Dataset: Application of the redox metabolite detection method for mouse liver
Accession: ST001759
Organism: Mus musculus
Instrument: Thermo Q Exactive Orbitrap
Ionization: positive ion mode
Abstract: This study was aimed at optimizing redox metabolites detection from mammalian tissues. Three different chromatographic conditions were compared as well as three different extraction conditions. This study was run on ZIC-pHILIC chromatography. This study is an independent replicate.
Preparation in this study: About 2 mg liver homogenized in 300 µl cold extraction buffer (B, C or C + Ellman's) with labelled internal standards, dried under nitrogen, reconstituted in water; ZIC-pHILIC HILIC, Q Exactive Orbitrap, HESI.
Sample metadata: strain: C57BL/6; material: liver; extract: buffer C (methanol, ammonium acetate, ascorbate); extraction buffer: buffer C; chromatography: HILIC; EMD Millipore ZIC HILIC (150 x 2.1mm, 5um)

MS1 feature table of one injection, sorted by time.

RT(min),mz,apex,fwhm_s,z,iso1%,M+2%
2.20,240.194,1.7e5,9,-,-,-
2.22,165.047,2.4e5,16,-,-,-
2.22,372.310,2.4e5,15,-,-,-
2.22,116.062,2.2e5,13,-,-,-
2.22,444.332,1.6e5,40,-,-,-
2.22,168.039,1.2e5,21,-,-,-
2.22,112.087,9.7e4,46,-,-,-
2.22,140.118,8.2e4,51,-,-,-
2.25,128.062,2.2e5,15,-,-,-
2.25,224.172,1.6e5,13,-,-,-
2.25,154.023,1.0e5,12,-,-,-
2.25,178.152,6.1e4,9,-,-,-
2.27,146.118,2.1e5,7,-,-,-
2.27,282.279,1.8e5,16,-,-,-
2.27,180.102,1.7e5,9,-,-,-
2.27,363.216,1.5e5,12,-,-,-
2.27,432.280,1.1e5,9,-,-,-
2.30,151.031,2.3e5,19,-,-,-
2.30,538.281,2.1e5,9,-,-,-
2.30,141.010,1.9e5,13,-,-,-
2.30,191.044,1.8e5,12,-,-,-
2.30,307.201,1.8e5,7,-,-,-
2.30,138.995,1.5e5,22,-,-,-
2.30,248.083,1.2e5,7,-,-,-
2.30,209.154,9.5e4,39,-,-,-
2.32,226.072,2.5e5,10,-,-,-
2.32,226.069,2.3e5,10,-,-,-
2.32,208.070,1.7e5,13,-,-,-
2.32,165.028,1.6e5,15,-,-,-
2.32,193.144,1.4e5,16,-,-,-
2.35,388.254,1.8e5,9,-,-,-
2.35,245.185,1.7e5,10,-,-,-
2.35,203.139,1.1e5,10,-,-,-
2.35,167.129,7.9e4,49,-,-,-
2.37,251.094,2.2e5,10,-,-,-
2.37,344.228,1.8e5,9,-,-,-
2.37,73.065,1.1e5,25,-,-,-
2.37,694.443,9.5e4,7,-,-,-
2.37,87.175,8.7e4,6,-,-,-
2.37,421.321,6.0e4,89,-,-,-
2.37,225.068,5.9e4,19,-,-,-
2.39,188.074,1.9e5,6,-,-,-
2.39,758.639,1.3e5,15,-,-,-
2.39,173.201,9.7e4,15,-,-,-
2.39,132.102,9.4e4,15,-,-,-
2.39,144.138,7.9e4,221,-,-,-
2.39,185.165,7.8e4,25,-,-,-
2.42,316.248,1.9e5,7,-,-,-
2.42,300.201,1.6e5,6,-,-,-
2.42,349.237,1.4e5,9,-,-,-
2.42,126.103,9.6e4,107,-,-,-
2.42,237.096,9.2e4,7,-,-,-
2.42,172.133,8.7e4,9,-,-,-
2.42,417.040,6.9e4,18,-,-,-
2.42,179.107,6.0e4,217,-,-,-
2.44,438.092,2.2e5,7,-,-,-
2.44,347.221,2.1e5,21,-,-,-
2.44,839.260,1.9e5,7,-,-,-
2.44,302.232,1.5e5,6,-,-,-
2.44,839.662,1.2e5,10,-,-,-
2.44,208.097,1.1e5,9,-,-,-
2.44,196.097,1.0e5,7,-,-,-
2.44,166.098,8.7e4,7,-,-,-
2.44,388.394,7.9e4,28,-,-,-
2.47,284.196,2.4e5,12,-,-,-
2.47,399.131,2.0e5,4,-,-,-
2.47,839.460,1.3e5,9,-,-,-
2.47,172.097,1.0e5,6,-,-,-
2.47,839.862,9.0e4,10,-,-,-
2.47,418.144,8.5e4,9,-,-,-
2.47,120.081,7.8e4,12,-,-,-
2.47,796.525,7.7e4,28,-,-,-
2.47,139.098,7.0e4,30,-,-,-
2.49,240.073,1.3e5,22,-,-,-
2.49,207.039,9.2e4,21,-,-,-
2.49,240.066,9.2e4,13,-,-,-
2.49,141.114,6.7e4,96,-,-,-
2.49,252.123,5.0e4,21,-,-,-
2.52,226.099,2.7e5,15,-,-,-
2.52,386.136,2.1e5,15,-,-,-
2.52,295.120,1.5e5,15,-,-,-
2.52,228.096,1.0e5,12,-,-,-
2.52,326.378,5.6e4,45,-,-,-
2.54,177.047,2.5e5,15,-,-,-
2.54,153.114,8.8e4,86,-,-,-
2.54,302.305,6.0e4,16,-,-,-
2.54,388.133,5.9e4,10,-,-,-
2.54,708.487,5.4e4,26,-,-,-
2.57,274.201,2.1e5,19,-,-,-
2.57,254.058,1.8e5,18,-,-,-
2.57,128.107,1.5e5,21,-,-,-
2.57,219.095,1.3e5,10,-,-,-
2.57,600.520,9.0e4,167,-,-,-
2.57,221.198,7.0e4,15,-,-,-
2.57,304.175,6.3e4,53,-,-,-
2.57,165.114,6.2e4,51,-,-,-
2.57,166.086,5.3e4,12,-,-,-
2.57,87.175,5.0e4,10,-,-,-
2.57,489.361,4.7e4,12,-,-,-
2.57,116.062,3.8e4,7,-,-,-
